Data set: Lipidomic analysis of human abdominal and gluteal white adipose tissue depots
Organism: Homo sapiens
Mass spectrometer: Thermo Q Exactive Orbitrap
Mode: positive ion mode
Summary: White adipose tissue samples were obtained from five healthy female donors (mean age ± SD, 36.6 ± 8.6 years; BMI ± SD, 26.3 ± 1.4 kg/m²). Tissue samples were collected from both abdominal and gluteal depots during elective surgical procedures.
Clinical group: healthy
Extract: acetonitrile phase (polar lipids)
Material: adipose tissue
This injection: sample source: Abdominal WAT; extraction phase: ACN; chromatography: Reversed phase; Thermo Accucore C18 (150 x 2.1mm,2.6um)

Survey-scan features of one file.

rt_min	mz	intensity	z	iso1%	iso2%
17.33	762.8214	5.6e4	-	-	-
17.33	406.9539	4.9e4	-	-	-
17.33	516.3917	4.7e4	-	-	-
17.33	270.3162	4.7e4	-	-	-
17.38	356.3895	5.0e4	-	-	-
17.38	575.8487	4.9e4	-	-	-
17.42	895.7396	7.6e4	-	-	-
17.42	746.5648	4.8e4	-	-	-
17.47	738.6624	3.9e5	1	48	17
17.47	743.6178	3.4e5	1	50	-
17.47	385.1790	1.1e5	-	-	-
17.47	891.7862	6.1e4	-	-	-
17.47	593.9454	4.8e4	-	-	-
17.52	790.6937	2.8e5	1	51	-
17.52	795.6493	2.4e5	1	51	-
17.56	429.8444	5.4e4	-	-	-
17.56	773.5477	5.1e4	-	-	-
17.56	476.3085	4.3e4	-	-	-
17.60	764.6779	4.7e5	1	52	19
17.60	712.6465	3.2e5	1	46	-
17.60	717.6021	2.6e5	1	49	-
17.60	271.1897	5.5e4	-	-	-
17.60	429.3735	5.5e4	-	-	-
17.65	769.6333	4.3e5	1	48	17
17.65	785.6089	8.2e4	-	-	-
17.65	818.7185	6.4e4	-	-	-
17.70	352.1034	4.8e4	-	-	-
17.70	445.9718	4.7e4	-	-	-
17.70	880.7616	4.7e4	-	-	-
17.74	821.6648	2.1e5	1	53	-
17.74	629.5558	5.6e4	-	-	-
17.74	267.1586	5.5e4	-	-	-
17.74	371.8855	4.9e4	-	-	-
17.78	885.6744	1.0e5	-	-	-
17.78	880.7196	9.1e4	-	-	-
17.78	572.8484	4.8e4	-	-	-
17.78	796.7393	4.3e4	-	-	-
17.83	396.9078	5.7e4	-	-	-
17.83	852.7992	5.1e4	-	-	-
17.87	1128.3185	4.6e5	1	110	-
17.87	873.6951	6.3e4	-	-	-
17.87	457.2753	5.2e4	-	-	-
17.87	255.1960	4.5e4	-	-	-
17.92	847.6782	1.0e5	1	60	-
17.92	868.7411	6.8e4	-	-	-
17.92	415.1068	4.9e4	-	-	-
17.96	842.7259	1.2e5	-	-	-
17.96	752.6775	1.1e5	1	57	-
17.96	757.6332	1.0e5	-	-	-
17.96	312.2535	6.2e4	-	-	-
17.96	470.3336	5.7e4	-	-	-
17.96	360.1511	4.5e4	-	-	-
17.96	746.5647	4.4e4	-	-	-
17.96	319.2252	4.1e4	-	-	-
18.01	899.7121	7.6e4	-	-	-
18.01	341.2329	5.0e4	-	-	-
18.05	619.3535	4.3e4	-	-	-
18.09	894.7567	8.8e4	-	-	-
18.09	483.3428	5.8e4	-	-	-
18.09	283.2268	5.3e4	-	-	-
18.18	726.6623	9.4e4	-	-	-
18.18	731.6175	7.8e4	-	-	-
18.18	427.2465	5.6e4	-	-	-
18.18	894.8102	5.3e4	-	-	-
18.18	270.3162	4.6e4	-	-	-
18.23	453.1669	5.2e4	-	-	-
18.23	340.3945	4.4e4	-	-	-
18.27	269.1754	4.8e4	-	-	-
18.32	778.6936	1.4e5	1	59	-
18.32	783.6496	1.1e5	1	49	-
18.32	714.4706	5.5e4	-	-	-
18.32	878.7445	5.5e4	-	-	-
18.32	294.2412	5.2e4	-	-	-
18.32	877.8064	4.5e4	-	-	-
18.36	804.7102	6.8e4	-	-	-
18.36	873.6953	5.8e4	-	-	-
18.36	584.5262	5.7e4	-	-	-
18.40	809.6659	6.7e4	-	-	-
18.40	698.5944	5.6e4	-	-	-
18.45	429.3737	7.3e4	-	-	-
18.45	687.2031	6.3e4	-	-	-
18.45	752.7922	6.2e4	-	-	-
18.45	374.0637	5.7e4	-	-	-
18.45	575.1265	5.6e4	-	-	-
18.45	773.5477	5.3e4	-	-	-
18.45	572.8491	5.1e4	-	-	-
18.45	635.8809	4.7e4	-	-	-
18.45	363.2940	4.3e4	-	-	-
18.49	852.7993	5.8e4	-	-	-
18.49	672.5268	5.7e4	-	-	-
18.54	356.9104	4.3e4	-	-	-
18.58	846.7505	1.5e5	1	35	-
18.63	839.6545	2.0e5	1	57	-
18.63	787.6242	1.4e5	-	-	-
18.63	475.3108	5.9e4	-	-	-
18.63	478.1794	5.2e4	-	-	-
18.63	390.3225	5.0e4	-	-	-
18.63	502.4112	5.0e4	-	-	-
18.67	659.4837	5.4e4	-	-	-
18.71	922.7723	7.3e4	-	-	-
18.71	927.7277	6.8e4	-	-	-
18.71	626.5375	5.5e4	-	-	-
18.71	532.8833	5.3e4	-	-	-
18.71	670.5637	4.7e4	-	-	-
18.71	699.7978	4.6e4	-	-	-
18.71	307.1905	4.5e4	-	-	-
18.76	745.6332	5.9e5	1	45	-
18.76	740.6779	5.7e5	1	55	14
18.76	844.7409	5.3e5	1	60	-
18.76	849.6960	5.0e5	1	58	16
18.76	813.6397	1.8e5	1	52	-
18.76	865.6703	1.2e5	1	50	-
18.76	821.7408	7.7e4	-	-	-
18.76	359.2056	5.3e4	-	-	-
18.76	409.2727	4.6e4	-	-	-
18.76	400.8285	4.5e4	-	-	-
18.80	688.5229	5.7e4	-	-	-
18.85	261.0777	4.5e4	-	-	-
18.89	493.1232	1.2e5	-	-	-
18.89	917.7016	1.0e5	1	55	-
18.89	476.3308	5.7e4	-	-	-
18.89	263.1649	4.6e4	-	-	-
18.94	896.7704	4.7e5	1	63	-
18.94	901.7276	3.9e5	1	71	23
18.94	371.8856	5.2e4	-	-	-
19.03	759.6486	1.4e5	1	60	-
19.03	426.2191	4.4e4	-	-	-
19.07	870.7573	4.6e5	1	68	-
19.07	875.7119	4.1e5	1	58	21
19.07	891.6852	1.0e5	-	-	-
19.07	880.7616	5.9e4	-	-	-
19.07	601.5243	4.8e4	-	-	-
19.07	337.2166	4.6e4	-	-	-
19.11	780.7092	2.8e5	1	60	-
19.11	359.8596	5.0e4	-	-	-
19.20	1142.3707	2.8e5	1	107	-
19.20	411.1199	8.4e4	-	-	-
19.20	424.8983	5.0e4	-	-	-
19.20	283.2269	5.0e4	-	-	-
19.20	448.3516	4.2e4	-	-	-
19.25	445.6373	7.1e4	-	-	-
19.25	341.2329	4.9e4	-	-	-
19.34	754.6934	2.1e5	1	43	-
19.38	785.6645	2.4e5	1	57	-
19.38	832.7407	1.4e5	1	52	-
19.38	863.7116	5.5e4	-	-	-
19.38	584.5260	5.2e4	-	-	-
19.38	429.8444	5.1e4	-	-	-
19.38	298.2463	4.9e4	-	-	-
19.38	432.3330	4.6e4	-	-	-
19.42	837.6948	1.2e5	1	59	-
19.42	330.2643	5.9e4	-	-	-
19.42	356.3893	5.7e4	-	-	-
19.47	806.7249	3.0e5	1	52	-
19.47	811.6805	2.7e5	1	49	-
19.47	922.7881	1.3e5	-	-	-
19.47	858.7570	6.7e4	-	-	-
19.47	619.3532	5.1e4	-	-	-
19.47	542.9291	4.4e4	-	-	-
19.51	927.7433	9.0e4	1	69	-
19.51	836.7339	8.3e4	-	-	-
19.51	267.1583	5.6e4	-	-	-
19.56	478.1793	6.4e4	-	-	-
19.56	406.9536	5.6e4	-	-	-
19.60	363.1721	4.8e4	-	-	-
19.60	307.1905	4.7e4	-	-	-
19.65	842.6725	2.3e5	-	-	-
19.65	924.7886	9.8e4	-	-	-
19.65	264.9288	5.2e4	-	-	-
19.69	683.6021	1.4e5	1	56	-
19.69	728.6600	1.3e5	-	-	-
19.69	448.3511	5.7e4	-	-	-
19.69	294.2410	5.6e4	-	-	-
19.69	299.2222	5.5e4	-	-	-
19.69	752.7915	5.4e4	-	-	-
19.69	643.8362	5.3e4	-	-	-
19.74	867.6850	6.1e5	1	63	21
19.74	815.6539	3.4e5	1	59	-
19.74	919.7166	3.3e5	1	70	29
19.74	875.7853	1.9e5	-	-	-
19.74	926.8193	1.3e5	1	52	-
19.74	877.8046	5.7e4	-	-	-
19.78	425.1354	1.6e5	-	-	-
19.78	358.1512	7.6e4	-	-	-
19.78	396.9076	5.2e4	-	-	-
19.83	295.2123	5.7e4	-	-	-
19.83	255.9784	5.2e4	-	-	-
19.83	283.2270	5.0e4	-	-	-
19.87	893.7009	4.5e5	1	60	26
19.87	841.6692	3.8e5	-	-	-
19.87	843.6735	8.3e4	-	-	-
19.87	828.7059	8.0e4	-	-	-
19.87	631.8103	6.9e4	-	-	-
19.87	421.8896	6.4e4	-	-	-
19.87	270.2149	5.6e4	-	-	-
19.87	818.7820	5.6e4	-	-	-
19.87	319.2251	5.1e4	-	-	-
19.92	925.8059	5.5e4	-	-	-
19.92	699.5971	4.9e4	-	-	-
19.96	453.1669	5.2e4	-	-	-
